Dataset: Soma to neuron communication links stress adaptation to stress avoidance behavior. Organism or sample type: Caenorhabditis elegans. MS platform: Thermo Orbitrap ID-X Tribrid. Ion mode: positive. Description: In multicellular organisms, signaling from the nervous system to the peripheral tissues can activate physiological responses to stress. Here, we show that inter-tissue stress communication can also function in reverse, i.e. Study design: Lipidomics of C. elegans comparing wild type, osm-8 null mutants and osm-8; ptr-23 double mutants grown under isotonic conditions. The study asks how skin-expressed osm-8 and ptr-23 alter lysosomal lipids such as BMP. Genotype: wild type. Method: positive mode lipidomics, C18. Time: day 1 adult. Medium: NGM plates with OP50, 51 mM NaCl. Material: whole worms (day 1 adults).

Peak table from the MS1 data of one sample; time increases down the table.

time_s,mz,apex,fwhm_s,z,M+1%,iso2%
494,306.1911,1.9e5,21,-,-,-
495,395.3883,1.2e6,9,1,29,-
495,435.3808,1.2e6,8,1,24,-
495,888.5594,6.9e5,8,1,56,-
495,796.5120,6.9e5,9,1,58,-
495,678.5068,6.6e5,8,1,33,-
495,392.2876,6.0e5,43,1,18,-
495,792.5050,4.2e5,9,1,47,-
495,335.3672,3.4e5,9,-,-,-
495,792.5921,3.2e5,9,-,-,-
495,641.5466,2.8e5,8,1,26,-
495,439.4145,2.7e5,8,-,-,-
495,456.4411,2.0e5,8,-,-,-
495,867.6587,1.9e5,11,-,-,-
495,879.6586,1.9e5,8,1,89,-
497,802.5354,2.2e6,12,1,52,-
497,850.6065,1.2e6,12,1,56,17
497,838.6067,1.0e6,14,1,52,18
497,430.4253,4.2e5,9,-,-,-
498,764.5204,1.2e6,9,1,52,-
498,823.6040,6.1e5,9,1,40,-
498,724.4910,5.4e5,8,1,45,-
498,730.5384,5.1e5,9,1,56,-
498,800.5922,4.3e5,11,1,62,-
498,712.4913,2.8e5,11,1,38,-
500,812.5198,5.5e5,9,1,55,-
500,718.6192,5.1e5,8,1,45,-
500,848.5909,4.3e5,8,1,44,-
500,267.1590,2.4e5,20,-,-,-
500,390.2487,2.1e5,23,-,-,-
501,816.5542,4.0e5,8,-,-,-
501,674.4754,2.7e5,11,-,-,-
501,797.5436,1.9e5,11,1,53,-
503,774.5047,2.1e5,8,1,79,-
504,888.6220,2.1e6,17,1,53,15
504,480.4773,2.6e5,6,1,45,-
506,483.4196,2.6e5,8,1,36,-
507,830.5286,1.4e6,11,1,36,11
507,830.5170,1.1e6,14,1,63,13
507,411.4196,1.1e6,8,1,26,-
